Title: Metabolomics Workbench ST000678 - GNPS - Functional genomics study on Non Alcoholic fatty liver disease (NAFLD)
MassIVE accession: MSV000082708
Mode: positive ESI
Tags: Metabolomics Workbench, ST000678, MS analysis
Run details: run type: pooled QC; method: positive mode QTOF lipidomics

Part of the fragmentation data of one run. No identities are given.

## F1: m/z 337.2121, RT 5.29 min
<peaks>
59.0628 <10000>
279.0929 <649>
337.2108 <5796>
</peaks>

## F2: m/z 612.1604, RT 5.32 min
<peaks>
207.0334 <1461>
223.0638 <2993>
266.9954 <635>
267.0107 <432>
281.0506 <8008>
297.0846 <4429>
299.0659 <830>
355.0709 <7427>
357.0596 <345>
371.0965 <1144>
373.0835 <1060>
595.1323 <3210>
595.3572 <781>
612.1629 <10000>
</peaks>

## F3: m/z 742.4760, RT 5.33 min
<peaks>
162.9541 <992>
184.0721 <9671>
447.3377 <518>
559.3923 <579>
601.4766 <1250>
601.5150 <587>
683.4006 <10000>
683.4703 <569>
</peaks>

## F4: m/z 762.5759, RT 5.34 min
<peaks>
184.0729 <1464>
704.5219 <10000>
762.5724 <2576>
</peaks>

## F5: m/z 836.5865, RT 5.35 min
<peaks>
184.0720 <1077>
576.5137 <980>
651.5260 <1542>
778.5366 <10000>
</peaks>

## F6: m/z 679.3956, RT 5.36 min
<peaks>
184.0732 <10000>
185.0766 <3248>
186.0779 <1416>
</peaks>

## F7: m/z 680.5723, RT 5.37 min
<peaks>
184.0720 <1654>
185.0766 <676>
186.0773 <548>
187.0805 <92>
607.4029 <108>
663.4468 <174>
680.5675 <10000>
</peaks>

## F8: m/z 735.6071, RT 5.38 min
<peaks>
184.0740 <1580>
549.4866 <1226>
550.4907 <10000>
677.5580 <6777>
735.6144 <610>
</peaks>

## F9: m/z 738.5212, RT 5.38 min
<peaks>
549.4872 <10000>
597.4797 <1334>
679.4290 <526>
721.5003 <1100>
</peaks>

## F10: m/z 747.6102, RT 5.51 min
<peaks>
184.0732 <5007>
301.1435 <847>
469.3316 <801>
469.3697 <464>
562.4967 <592>
575.5028 <8583>
689.5620 <10000>
729.5746 <513>
730.5333 <1154>
</peaks>

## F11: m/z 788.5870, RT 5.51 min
<peaks>
184.0732 <1327>
730.5389 <10000>
788.5915 <2371>
</peaks>

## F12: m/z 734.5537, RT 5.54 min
<peaks>
184.0722 <1052>
185.0744 <346>
186.0771 <398>
549.4863 <4800>
734.5476 <10000>
</peaks>

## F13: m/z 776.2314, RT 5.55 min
<peaks>
184.0726 <870>
221.0842 <125>
223.0631 <356>
266.9980 <406>
281.0517 <1070>
297.0805 <453>
341.0157 <1167>
355.0677 <3115>
371.1006 <2930>
389.1112 <156>
429.0862 <1603>
445.1183 <1724>
503.1049 <1058>
519.1317 <440>
593.4564 <532>
717.4465 <489>
718.5359 <2419>
730.5345 <1442>
741.1920 <1263>
776.2296 <10000>
</peaks>

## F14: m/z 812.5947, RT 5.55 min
<peaks>
184.0724 <528>
340.2929 <493>
625.5200 <1365>
626.5157 <2220>
627.5250 <10000>
754.5385 <4339>
</peaks>

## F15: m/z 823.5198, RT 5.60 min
<peaks>
184.0711 <159>
339.2883 <2788>
387.2906 <1891>
637.5190 <319>
638.5197 <3560>
741.5404 <155>
805.5286 <194>
823.5266 <10000>
</peaks>

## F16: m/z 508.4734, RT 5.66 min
<peaks>
234.2250 <491>
236.2408 <969>
250.2555 <426>
262.2539 <7056>
280.2650 <1010>
472.4550 <614>
490.4663 <10000>
508.4729 <2839>
</peaks>

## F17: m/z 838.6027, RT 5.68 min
<peaks>
184.0731 <1069>
780.5532 <10000>
838.5988 <3020>
</peaks>

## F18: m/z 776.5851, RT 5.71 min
<peaks>
184.0728 <1729>
339.2888 <2281>
340.2923 <2336>
718.5370 <10000>
776.5782 <6719>
</peaks>

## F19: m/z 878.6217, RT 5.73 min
<peaks>
313.2737 <544>
601.5178 <10000>
861.5473 <1600>
</peaks>

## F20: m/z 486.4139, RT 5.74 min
<peaks>
57.0740 <497>
71.0874 <1176>
85.1024 <1023>
99.1157 <513>
101.0210 <555>
113.1292 <420>
141.1603 <1054>
155.1793 <492>
169.1995 <875>
183.2043 <427>
199.0972 <2122>
253.2876 <3032>
353.3029 <3660>
469.3925 <10000>
486.4182 <9375>
</peaks>

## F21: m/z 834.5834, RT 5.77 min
<peaks>
184.0729 <1145>
563.3599 <255>
576.3525 <109>
647.4491 <220>
649.5210 <2235>
675.4744 <382>
676.4584 <278>
703.5505 <122>
703.5774 <238>
704.4939 <114>
834.5782 <10000>
</peaks>

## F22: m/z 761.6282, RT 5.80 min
<peaks>
184.0734 <2170>
703.5748 <10000>
761.6235 <1842>
</peaks>

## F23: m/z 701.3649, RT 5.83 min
<peaks>
184.0721 <2307>
521.5094 <627>
538.5280 <478>
560.4722 <10000>
</peaks>

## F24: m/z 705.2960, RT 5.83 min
<peaks>
184.0731 <10000>
185.0761 <3515>
186.0779 <1384>
687.5684 <462>
</peaks>

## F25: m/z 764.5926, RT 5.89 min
<peaks>
184.0725 <1578>
579.5229 <1054>
623.4999 <833>
706.5356 <10000>
</peaks>

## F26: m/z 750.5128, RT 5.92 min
<peaks>
565.5159 <1257>
578.5252 <948>
609.4875 <7598>
750.5148 <10000>
</peaks>

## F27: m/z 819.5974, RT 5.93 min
<peaks>
184.0722 <5944>
185.0766 <697>
339.2873 <1718>
340.2928 <1324>
365.3047 <1684>
366.3080 <1973>
732.5500 <10000>
802.5624 <1766>
</peaks>

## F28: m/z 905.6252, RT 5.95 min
<peaks>
627.5333 <1984>
628.5377 <10000>
888.5652 <1825>
</peaks>

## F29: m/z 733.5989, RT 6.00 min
<peaks>
86.0974 <443>
124.9998 <1051>
184.0727 <10000>
184.9624 <615>
185.0751 <4043>
731.2189 <1699>
</peaks>

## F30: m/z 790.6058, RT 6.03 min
<peaks>
184.0732 <1342>
732.5533 <10000>
790.6056 <1813>
</peaks>

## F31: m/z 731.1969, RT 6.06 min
<peaks>
184.0728 <10000>
185.0751 <1545>
669.5120 <532>
706.5855 <877>
707.5825 <556>
727.5616 <1126>
728.5828 <1495>
729.5578 <450>
729.5903 <597>
</peaks>

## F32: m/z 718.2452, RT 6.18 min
<peaks>
184.0731 <10000>
185.0757 <1476>
556.5281 <501>
</peaks>

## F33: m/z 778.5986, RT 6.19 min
<peaks>
184.0722 <1576>
593.5391 <831>
623.5005 <368>
637.5160 <784>
720.5512 <5249>
778.5874 <10000>
</peaks>

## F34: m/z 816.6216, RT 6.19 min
<peaks>
184.0725 <1190>
758.5676 <10000>
816.6187 <2358>
</peaks>

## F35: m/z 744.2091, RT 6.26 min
<peaks>
170.0562 <506>
184.0731 <9654>
185.0757 <587>
311.2573 <1093>
313.2662 <420>
547.4611 <707>
575.5022 <3757>
600.5237 <1057>
601.5062 <3962>
602.5177 <6084>
603.5180 <10000>
</peaks>

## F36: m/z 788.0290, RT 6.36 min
<peaks>
184.0727 <10000>
185.0767 <3614>
186.0779 <2722>
603.5329 <3664>
788.0316 <439>
</peaks>

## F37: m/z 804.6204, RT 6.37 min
<peaks>
184.0723 <1691>
649.5170 <617>
746.5683 <10000>
804.6093 <6733>
</peaks>

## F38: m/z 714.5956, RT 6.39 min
<peaks>
264.2690 <674>
278.2836 <2991>
516.5126 <1233>
534.5226 <4492>
552.5339 <734>
573.4875 <2788>
696.5736 <10000>
714.5853 <4441>
</peaks>

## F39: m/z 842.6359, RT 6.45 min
<peaks>
184.0732 <1024>
784.5847 <10000>
842.6326 <2654>
</peaks>

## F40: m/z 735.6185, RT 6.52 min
<peaks>
86.0979 <453>
124.9999 <1050>
184.0726 <10000>
184.8559 <439>
184.9620 <645>
185.0750 <4127>
496.3376 <419>
497.3427 <600>
733.2260 <1758>
</peaks>
